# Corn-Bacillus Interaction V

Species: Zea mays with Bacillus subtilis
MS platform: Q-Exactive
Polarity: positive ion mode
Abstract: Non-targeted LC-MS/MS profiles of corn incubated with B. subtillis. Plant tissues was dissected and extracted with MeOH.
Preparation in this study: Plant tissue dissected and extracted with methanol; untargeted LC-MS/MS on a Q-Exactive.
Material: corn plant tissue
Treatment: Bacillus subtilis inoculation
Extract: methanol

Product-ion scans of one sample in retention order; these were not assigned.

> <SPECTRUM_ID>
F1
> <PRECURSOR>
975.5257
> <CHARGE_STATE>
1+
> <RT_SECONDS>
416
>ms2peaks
"80.055","2"  "89.060","3"  "102.068","3"
"117.092","3"  "525.227","15"  "526.236","3"
"530.197","2"  "553.221","100"  "554.225","42"
"555.235","3"  "575.203","12"  "629.234","12"
"630.246","3"  "633.221","7"  "907.537","10"
"908.546","5"

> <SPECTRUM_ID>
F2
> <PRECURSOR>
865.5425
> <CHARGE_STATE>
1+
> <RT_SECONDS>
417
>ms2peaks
"81.071","13"  "94.989","2"  "95.087","3"
"102.068","3"  "174.122","3"  "191.858","3"
"197.848","3"  "305.153","4"  "409.205","6"
"459.228","13"  "460.233","15"  "461.239","6"
"477.271","5"  "533.255","96"  "534.258","39"
"535.272","4"  "571.443","3"  "571.538","3"
"592.269","31"  "593.276","100"  "594.281","39"
"637.491","6"  "638.485","23"  "639.497","13"
"641.526","13"  "727.163","3"  "847.599","11"
"848.605","4"

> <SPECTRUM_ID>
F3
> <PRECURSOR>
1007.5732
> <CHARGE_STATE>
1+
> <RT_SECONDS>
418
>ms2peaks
"81.070","4"  "95.086","4"  "111.054","3"
"113.873","3"  "236.098","3"  "405.142","6"
"406.193","7"  "497.191","13"  "498.189","6"
"516.221","4"  "521.315","6"  "556.196","100"
"557.198","53"  "558.208","16"  "575.200","6"
"587.225","5"  "607.230","4"  "629.224","96"
"630.229","45"  "631.238","7"  "659.373","8"
"661.259","14"  "662.260","8"  "683.375","18"
"939.597","95"  "940.608","54"  "941.623","16"

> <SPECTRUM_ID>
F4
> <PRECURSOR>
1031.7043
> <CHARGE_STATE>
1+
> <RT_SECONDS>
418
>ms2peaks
"79.055","3"  "81.071","10"  "83.086","4"
"85.102","3"  "93.071","8"  "95.086","13"
"97.102","2"  "107.087","3"  "109.103","8"
"121.103","3"  "134.982","100"  "329.213","2"
"347.220","42"  "348.229","6"  "451.225","6"
"457.201","2"  "458.205","2"  "459.213","10"
"573.488","20"  "574.503","7"  "595.470","85"
"596.474","42"  "597.483","12"  "633.481","2"
"681.355","5"  "691.246","3"  "707.464","60"
"708.465","29"  "709.493","7"  "965.616","33"

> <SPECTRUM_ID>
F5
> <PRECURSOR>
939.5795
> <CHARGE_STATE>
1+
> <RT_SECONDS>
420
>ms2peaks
"85.028","4"  "91.038","3"  "95.084","2"
"97.027","4"  "137.060","3"  "347.095","4"
"405.137","5"  "497.181","17"  "497.299","4"
"498.184","8"  "499.179","2"  "521.309","5"
"524.166","4"  "525.166","2"  "556.196","100"
"557.198","53"  "558.197","16"  "569.204","8"
"570.205","4"  "587.213","2"  "597.202","4"
"598.200","3"  "629.225","96"  "630.228","55"
"631.226","17"  "659.361","8"  "660.365","3"
"661.250","21"  "662.253","13"  "663.248","4"
"683.361","15"  "684.363","6"  "777.545","3"
